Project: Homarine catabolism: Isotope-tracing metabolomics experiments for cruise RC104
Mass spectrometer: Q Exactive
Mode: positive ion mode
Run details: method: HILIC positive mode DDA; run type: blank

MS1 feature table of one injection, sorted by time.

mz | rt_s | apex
181.1625 | 1196 | 8.2e3
175.9898 | 1196 | 7.2e3
200.0445 | 1196 | 5.3e3
236.0738 | 1198 | 2.3e4
83.5363 | 1198 | 1.9e4
83.0176 | 1198 | 1.2e4
142.0037 | 1198 | 1.1e4
289.9579 | 1198 | 7.5e3
159.0221 | 1198 | 7.3e3
226.0529 | 1198 | 7.1e3
320.1090 | 1199 | 1.6e4
345.9154 | 1199 | 8.6e3
468.9044 | 1199 | 7.6e3
178.0352 | 1199 | 6.3e3
107.0857 | 1199 | 5.8e3
237.9538 | 1199 | 5.6e3
187.1262 | 1201 | 9.4e3
66.0345 | 1201 | 8.8e3
106.0378 | 1201 | 7.8e3
183.0805 | 1201 | 7.7e3
101.0794 | 1201 | 7.6e3
193.1334 | 1201 | 6.8e3
663.8604 | 1202 | 9.6e3
240.9853 | 1202 | 8.8e3
359.1379 | 1202 | 8.0e3
89.0795 | 1202 | 6.9e3
145.0969 | 1202 | 5.8e3
75.0940 | 1202 | 5.8e3
222.9523 | 1204 | 1.1e4
362.9270 | 1204 | 9.3e3
519.8885 | 1204 | 8.4e3
273.9394 | 1204 | 6.9e3
122.9696 | 1204 | 6.5e3
199.1884 | 1204 | 5.8e3
77.0392 | 1205 | 1.6e4
180.0727 | 1205 | 1.3e4
172.1523 | 1205 | 1.1e4
226.1587 | 1205 | 8.5e3
100.0508 | 1205 | 7.8e3
243.2064 | 1205 | 7.0e3
495.8826 | 1206 | 8.1e3
259.0080 | 1206 | 7.0e3
244.9343 | 1206 | 6.2e3
214.1474 | 1206 | 5.5e3
138.9687 | 1208 | 1.3e4
315.0032 | 1208 | 9.1e3
203.0064 | 1208 | 8.2e3
309.9534 | 1208 | 7.2e3
230.0843 | 1208 | 7.0e3
178.0823 | 1208 | 6.4e3
158.0963 | 1208 | 5.9e3
223.0962 | 1209 | 1.9e4
294.9785 | 1209 | 8.6e3
141.1133 | 1209 | 7.6e3
175.9898 | 1209 | 7.1e3
88.0874 | 1209 | 6.2e3
123.0551 | 1211 | 1.1e4
252.1438 | 1211 | 9.6e3
153.0505 | 1211 | 9.1e3
268.9768 | 1211 | 8.9e3
331.0104 | 1211 | 8.5e3
324.9675 | 1211 | 6.1e3
317.0777 | 1211 | 6.0e3
426.9477 | 1211 | 5.9e3
319.1142 | 1212 | 1.2e4
303.9586 | 1212 | 1.2e4
503.9105 | 1212 | 9.9e3
74.5311 | 1212 | 7.5e3
86.0799 | 1212 | 6.3e3
280.9984 | 1212 | 5.5e3
142.0478 | 1213 | 1.4e4
438.9973 | 1213 | 1.1e4
142.9962 | 1213 | 9.7e3
214.9020 | 1213 | 8.5e3
181.9941 | 1213 | 8.3e3
179.0635 | 1213 | 8.2e3
499.9509 | 1213 | 6.8e3
165.0507 | 1213 | 6.4e3
273.9394 | 1213 | 5.8e3
123.3941 | 1215 | 1.2e4
213.2813 | 1215 | 9.1e3
140.0816 | 1215 | 6.5e3
409.9835 | 1216 | 6.9e3
202.9969 | 1218 | 9.5e3
375.1156 | 1218 | 8.6e3
288.9998 | 1218 | 8.1e3
359.1380 | 1218 | 6.7e3
151.1309 | 1218 | 6.4e3
88.1125 | 1218 | 6.0e3
142.0478 | 1219 | 1.4e4
142.1225 | 1219 | 8.9e3
196.9750 | 1219 | 8.7e3
470.9378 | 1219 | 7.1e3
289.9579 | 1219 | 7.0e3
136.9707 | 1220 | 1.2e4
524.8960 | 1220 | 7.5e3
83.0393 | 1220 | 7.3e3
112.0759 | 1220 | 7.1e3
495.8826 | 1220 | 6.1e3
155.1065 | 1220 | 5.2e3
123.3941 | 1222 | 1.1e4
253.9520 | 1222 | 7.6e3
543.9408 | 1222 | 7.4e3
308.9567 | 1222 | 7.0e3
122.9690 | 1222 | 6.2e3
525.8925 | 1223 | 7.4e3
175.1228 | 1223 | 5.9e3
149.0596 | 1223 | 5.6e3
242.9955 | 1225 | 7.8e3
188.9232 | 1226 | 9.5e3
172.9582 | 1226 | 9.2e3
198.0007 | 1226 | 7.7e3
178.0823 | 1226 | 7.1e3
145.0970 | 1228 | 6.4e3
238.9505 | 1228 | 6.3e3
214.9357 | 1228 | 6.0e3
398.9355 | 1228 | 5.7e3
141.0221 | 1228 | 5.7e3
110.0602 | 1228 | 5.2e3
226.1799 | 1229 | 1.0e4
468.9047 | 1229 | 7.3e3
109.1014 | 1229 | 7.1e3
181.1626 | 1229 | 7.0e3
228.1049 | 1229 | 5.9e3
257.9618 | 1229 | 5.4e3
252.1438 | 1230 | 5.8e3
409.9838 | 1230 | 5.5e3
184.0372 | 1232 | 9.0e3
362.9268 | 1232 | 7.1e3
152.1280 | 1232 | 5.9e3
88.0874 | 1232 | 5.6e3
144.0428 | 1232 | 5.4e3
175.0534 | 1232 | 5.2e3
222.1122 | 1233 | 8.4e3
162.1275 | 1233 | 8.0e3
415.9809 | 1233 | 7.1e3
200.0445 | 1233 | 6.7e3
147.0076 | 1235 | 7.3e3
87.0558 | 1235 | 6.5e3
226.0238 | 1235 | 6.0e3
260.9971 | 1235 | 5.8e3
102.0665 | 1235 | 5.8e3
195.0876 | 1235 | 5.4e3
156.9839 | 1236 | 1.7e4
308.9900 | 1236 | 9.9e3
327.9434 | 1236 | 7.9e3
244.1905 | 1236 | 7.1e3
143.1541 | 1236 | 5.8e3
224.9871 | 1238 | 1.0e4
259.0079 | 1238 | 8.0e3
169.0470 | 1238 | 7.3e3
315.9986 | 1238 | 6.1e3
123.0546 | 1239 | 7.4e3
142.0479 | 1240 | 1.7e4
83.0393 | 1240 | 9.0e3
191.9569 | 1240 | 8.7e3
525.8925 | 1240 | 7.7e3
101.0794 | 1240 | 6.3e3
289.9839 | 1240 | 6.1e3
178.0139 | 1240 | 5.9e3
124.0967 | 1242 | 7.4e3
503.9103 | 1242 | 5.8e3
123.3941 | 1243 | 1.1e4
343.2949 | 1243 | 9.1e3
274.9976 | 1243 | 8.6e3
286.9851 | 1243 | 7.4e3
156.0766 | 1243 | 7.3e3
426.9476 | 1243 | 7.3e3
220.9898 | 1243 | 7.0e3
241.9985 | 1243 | 6.2e3
152.0358 | 1243 | 6.2e3
141.0064 | 1243 | 6.0e3
96.0560 | 1243 | 5.9e3
74.5311 | 1245 | 1.0e4
470.9375 | 1245 | 7.6e3
198.1276 | 1246 | 5.4e3
88.0878 | 1246 | 5.2e3
144.0308 | 1247 | 9.6e3
280.9984 | 1247 | 7.7e3
142.1225 | 1247 | 7.3e3
127.0866 | 1247 | 6.1e3
142.9962 | 1249 | 8.9e3
180.9974 | 1249 | 7.8e3
268.9768 | 1249 | 7.3e3
226.1587 | 1250 | 8.5e3
468.9044 | 1250 | 8.2e3
539.8725 | 1252 | 7.0e3
142.0478 | 1253 | 1.5e4
106.0378 | 1253 | 8.6e3
362.9269 | 1253 | 6.2e3
288.9998 | 1255 | 7.2e3
200.0049 | 1255 | 7.0e3
241.9987 | 1255 | 6.9e3
89.0795 | 1255 | 6.0e3
252.1438 | 1255 | 5.9e3
123.3943 | 1256 | 1.1e4
452.9269 | 1256 | 8.1e3
164.6118 | 1256 | 7.2e3
145.0970 | 1256 | 6.9e3
280.0017 | 1256 | 6.8e3
112.0871 | 1256 | 6.8e3
98.9845 | 1256 | 6.2e3
150.0266 | 1257 | 9.2e3
198.0008 | 1257 | 7.8e3
232.1141 | 1257 | 6.7e3
181.1626 | 1257 | 5.8e3
164.0335 | 1257 | 5.5e3
253.9611 | 1257 | 5.2e3
83.0380 | 1259 | 1.9e4
216.0051 | 1259 | 8.2e3
87.0558 | 1259 | 5.8e3
558.9171 | 1259 | 5.8e3
167.1065 | 1260 | 7.6e3
175.9897 | 1260 | 6.6e3
260.9970 | 1260 | 6.0e3
178.9626 | 1260 | 5.9e3
319.1144 | 1262 | 1.1e4
543.9407 | 1262 | 7.7e3
289.9839 | 1262 | 7.0e3
123.0552 | 1262 | 6.8e3
122.9697 | 1262 | 5.6e3
236.0737 | 1263 | 1.8e4
104.0494 | 1263 | 1.3e4
647.8830 | 1263 | 1.1e4
361.9187 | 1263 | 8.4e3
153.0505 | 1263 | 8.4e3
273.9393 | 1263 | 7.1e3
127.0866 | 1263 | 6.9e3
159.9746 | 1263 | 6.1e3
329.9782 | 1263 | 6.0e3
125.0821 | 1263 | 5.3e3
240.1422 | 1263 | 5.3e3
236.9530 | 1265 | 1.2e4
95.0188 | 1265 | 7.8e3
524.8960 | 1265 | 7.7e3
196.9751 | 1265 | 7.5e3
243.0162 | 1266 | 9.5e3
503.9106 | 1266 | 9.5e3
131.1178 | 1266 | 7.8e3
234.9808 | 1266 | 6.7e3
172.9582 | 1266 | 6.0e3
230.0842 | 1266 | 5.9e3
245.9684 | 1266 | 5.2e3
181.9942 | 1267 | 8.5e3
152.1280 | 1267 | 8.5e3
244.1904 | 1267 | 7.1e3
202.9969 | 1267 | 7.1e3
193.1333 | 1267 | 6.3e3
229.1988 | 1269 | 1.1e4
74.0331 | 1269 | 8.0e3
330.9750 | 1269 | 7.1e3
118.1227 | 1269 | 6.6e3
648.8836 | 1269 | 6.5e3
162.1275 | 1269 | 6.2e3
121.9731 | 1269 | 5.7e3
327.9434 | 1269 | 5.3e3
156.9825 | 1270 | 2.4e4
234.1850 | 1270 | 9.6e3
226.0529 | 1270 | 9.1e3
102.0133 | 1270 | 9.0e3
308.9900 | 1270 | 7.9e3
102.0665 | 1270 | 6.5e3
315.0033 | 1270 | 6.2e3
409.9837 | 1270 | 5.8e3
498.9497 | 1272 | 1.1e4
226.1799 | 1272 | 9.2e3
192.9538 | 1272 | 8.2e3
642.8870 | 1272 | 7.8e3
141.0063 | 1272 | 7.0e3
252.1437 | 1272 | 5.9e3
290.2684 | 1272 | 5.5e3
212.9382 | 1273 | 1.5e4
175.9898 | 1273 | 8.4e3
311.9549 | 1273 | 5.9e3
169.0470 | 1274 | 7.6e3
180.9974 | 1274 | 7.2e3
228.1049 | 1274 | 6.4e3
253.9520 | 1276 | 7.0e3
208.9668 | 1276 | 6.4e3
518.8920 | 1277 | 6.1e3
141.1133 | 1277 | 5.3e3
142.1226 | 1279 | 1.1e4
175.0534 | 1280 | 7.7e3
105.0742 | 1282 | 9.4e3
184.0372 | 1282 | 8.8e3
248.9608 | 1282 | 5.4e3
111.5410 | 1283 | 1.1e4
165.0303 | 1283 | 7.6e3
88.0873 | 1283 | 5.7e3
649.8807 | 1284 | 7.1e3
98.9888 | 1284 | 7.0e3
200.0446 | 1284 | 6.7e3
203.0064 | 1284 | 6.5e3
324.9675 | 1284 | 6.1e3
88.0221 | 1284 | 6.0e3
186.0541 | 1284 | 5.8e3
112.0871 | 1286 | 6.9e3
354.9773 | 1286 | 5.7e3
199.1691 | 1287 | 9.3e3
345.9154 | 1287 | 8.5e3
165.0507 | 1287 | 7.8e3
289.9580 | 1287 | 7.5e3
359.1382 | 1287 | 7.4e3
163.5244 | 1287 | 7.1e3
123.3942 | 1289 | 1.2e4
230.0843 | 1289 | 6.8e3
164.6117 | 1289 | 6.3e3
97.0652 | 1289 | 5.5e3
202.0395 | 1289 | 5.3e3
390.9391 | 1290 | 1.3e4
168.0501 | 1290 | 1.0e4
178.1225 | 1290 | 9.3e3
180.9974 | 1290 | 7.2e3
101.0794 | 1290 | 7.0e3
172.9583 | 1290 | 6.3e3
244.0234 | 1290 | 6.1e3
142.0036 | 1292 | 9.9e3
68.0501 | 1292 | 7.9e3
141.1133 | 1292 | 5.9e3
127.0866 | 1293 | 1.0e4
503.9110 | 1293 | 1.0e4
331.0104 | 1293 | 9.7e3
152.1279 | 1293 | 6.1e3
89.0795 | 1293 | 6.1e3
241.0222 | 1293 | 5.8e3
234.1334 | 1293 | 5.8e3
198.0007 | 1293 | 5.7e3
664.8622 | 1293 | 5.4e3
115.0948 | 1294 | 8.9e3
245.0196 | 1294 | 8.5e3
257.1526 | 1294 | 7.8e3
112.0952 | 1294 | 7.7e3
524.8961 | 1294 | 6.9e3
83.0393 | 1294 | 6.5e3
102.0665 | 1296 | 8.6e3
241.9985 | 1296 | 8.0e3
244.9343 | 1296 | 7.8e3
268.9768 | 1296 | 7.2e3
179.0636 | 1296 | 6.2e3
223.0207 | 1297 | 1.3e4
80.0500 | 1297 | 1.2e4
147.0076 | 1297 | 7.7e3
179.0102 | 1297 | 7.1e3
280.9986 | 1297 | 6.3e3
118.1227 | 1297 | 6.1e3
220.9899 | 1297 | 5.8e3
226.1587 | 1297 | 5.3e3
315.0029 | 1297 | 5.3e3
142.0479 | 1298 | 1.9e4
88.1125 | 1298 | 7.4e3
122.9698 | 1298 | 6.7e3
145.0970 | 1298 | 6.4e3
108.0559 | 1298 | 6.2e3
156.0767 | 1298 | 6.1e3
191.9570 | 1298 | 5.8e3
107.0858 | 1298 | 5.7e3
243.2065 | 1300 | 7.8e3
232.1156 | 1300 | 7.6e3
181.9942 | 1300 | 6.2e3
216.0051 | 1300 | 6.0e3
60.0581 | 1300 | 5.8e3
178.0823 | 1301 | 9.4e3
308.9568 | 1301 | 5.6e3
240.9853 | 1303 | 9.4e3
226.0529 | 1303 | 8.1e3
142.0478 | 1304 | 1.7e4
470.9376 | 1304 | 7.7e3
112.0871 | 1304 | 6.9e3
200.0445 | 1305 | 6.2e3
226.1799 | 1305 | 5.9e3
74.5311 | 1305 | 5.8e3
123.1122 | 1307 | 8.6e3
315.0036 | 1307 | 8.4e3
345.9154 | 1307 | 7.4e3
181.1625 | 1308 | 9.1e3
141.0220 | 1308 | 7.9e3
142.1225 | 1308 | 7.5e3
101.1076 | 1308 | 7.2e3
140.0817 | 1308 | 5.4e3
104.0494 | 1311 | 9.3e3
115.0601 | 1311 | 9.2e3
642.8867 | 1311 | 7.7e3
77.0392 | 1313 | 1.4e4
83.0393 | 1313 | 8.0e3
142.0479 | 1314 | 1.6e4
102.0133 | 1314 | 7.0e3
197.0168 | 1315 | 8.5e3
386.9677 | 1315 | 7.1e3
253.9520 | 1315 | 6.9e3
132.1019 | 1315 | 6.9e3
543.9405 | 1315 | 5.8e3
392.2870 | 1317 | 1.1e4
144.1018 | 1317 | 7.1e3
178.9626 | 1317 | 6.9e3
199.1885 | 1317 | 6.3e3
280.9986 | 1317 | 6.3e3
259.0080 | 1318 | 9.4e3
289.9581 | 1318 | 6.3e3
192.9539 | 1318 | 5.7e3
156.9825 | 1319 | 2.7e4
